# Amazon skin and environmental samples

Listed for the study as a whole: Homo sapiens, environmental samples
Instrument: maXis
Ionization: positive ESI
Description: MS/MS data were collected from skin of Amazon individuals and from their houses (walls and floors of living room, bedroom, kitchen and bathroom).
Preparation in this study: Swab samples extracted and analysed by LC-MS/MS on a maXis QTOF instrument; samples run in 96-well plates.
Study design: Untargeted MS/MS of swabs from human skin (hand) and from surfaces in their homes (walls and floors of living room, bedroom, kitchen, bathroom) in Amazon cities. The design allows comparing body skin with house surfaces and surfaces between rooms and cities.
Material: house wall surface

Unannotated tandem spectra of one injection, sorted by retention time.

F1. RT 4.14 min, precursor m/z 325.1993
- Top (> 60 %): 109.0626,291.1904,307.1917,323.1821
- High (25–60 %): 109.1008,123.0772,155.1035,163.0872,170.0935,176.1423,180.0851,209.1528,213.1634,221.1540,223.0546,247.1408,285.2928,319.1433

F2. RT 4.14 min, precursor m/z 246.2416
- Top (> 60 %): 246.2421
- High (25–60 %): 228.2341
- Mid (5–25 %): 97.0641,107.0875,125.1274,127.0779,153.1290,159.0452,161.0978,164.0458,169.1238,172.0988,172.1728,185.1033,193.1574,205.1308,209.1499,236.0967

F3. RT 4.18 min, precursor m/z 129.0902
- Top (> 60 %): 129.0891
- Mid (5–25 %): 83.0835,84.0868,85.0669,93.0673,111.0829

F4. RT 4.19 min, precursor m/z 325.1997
- Top (> 60 %): 99.0446,137.0596,226.2485,289.1766
- High (25–60 %): 111.0833,144.0948,145.0630,161.0986,183.0938,198.1270,220.1072,225.1125,227.1651,245.1579,271.1965,307.1263,307.1914,309.2061

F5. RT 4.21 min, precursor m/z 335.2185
- Top (> 60 %): 335.2190
- Mid (5–25 %): 95.0513,135.1166,137.0601,151.1501,162.0531,165.1671,169.0541,175.0939,223.1527,245.1497,250.8396,277.1758,278.1777,280.1982,301.1783,319.2856,333.1745

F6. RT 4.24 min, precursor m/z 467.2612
- Top (> 60 %): 467.2624
- High (25–60 %): 127.1101,239.1615,243.1411,251.1643,263.1186,265.1412,267.1549,283.1583,309.1454,351.1720,465.2588
- Mid (5–25 %): 88.0764,159.1140,173.1630,251.1281,349.1596,437.2765

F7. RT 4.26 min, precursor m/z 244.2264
- Top (> 60 %): 207.1402,244.2253
- High (25–60 %): 97.0943,109.0684,123.1208,127.1124,133.0994,183.1464,203.1707,205.1367,208.1487,209.1554,222.1176,227.0742,227.1922
- Mid (5–25 %): 149.1331,213.0969,221.0714

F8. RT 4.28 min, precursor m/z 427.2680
- Top (> 60 %): 109.0618,165.0919,167.1056,175.1348,183.1060,209.1439,223.1308,229.1069,239.0878,251.1714,269.1738,270.2284,277.1483,425.1637,425.2160,425.2444,425.2994,427.2659

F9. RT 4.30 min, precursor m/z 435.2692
- Top (> 60 %): 435.2700
- Mid (5–25 %): 143.0967,155.0665,175.0848,181.1246,204.1382,205.1251,227.1279,231.1248,251.0885,251.1265,331.2310,338.1208,367.1529,417.1979,417.2594,433.2318,433.2606

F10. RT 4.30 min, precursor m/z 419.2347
- Top (> 60 %): 419.2397
- High (25–60 %): 227.1288,231.1216,245.1359
- Mid (5–25 %): 107.0842,157.0858,177.0911,181.0489,191.0720,205.1308,213.1101,251.0822,302.2784,313.1485,361.1888,383.2685,385.2600,417.1948

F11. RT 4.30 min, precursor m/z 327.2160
- Top (> 60 %): 149.0961,309.2023
- High (25–60 %): 99.0842,125.0937,167.1069,175.1097,184.1149,193.0888,215.1436,223.1335,249.1807,291.1913,293.2068,297.2735,300.1254,309.0912,325.1477,325.1993

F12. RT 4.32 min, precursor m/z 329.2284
- Top (> 60 %): 329.2293
- Mid (5–25 %): 121.1018,137.0964,142.1303,149.0919,171.1258,172.1326,195.1068,197.1544,210.0258,211.1273,255.1434,267.1514,269.1607,293.2067,301.0663,301.1042,310.2421
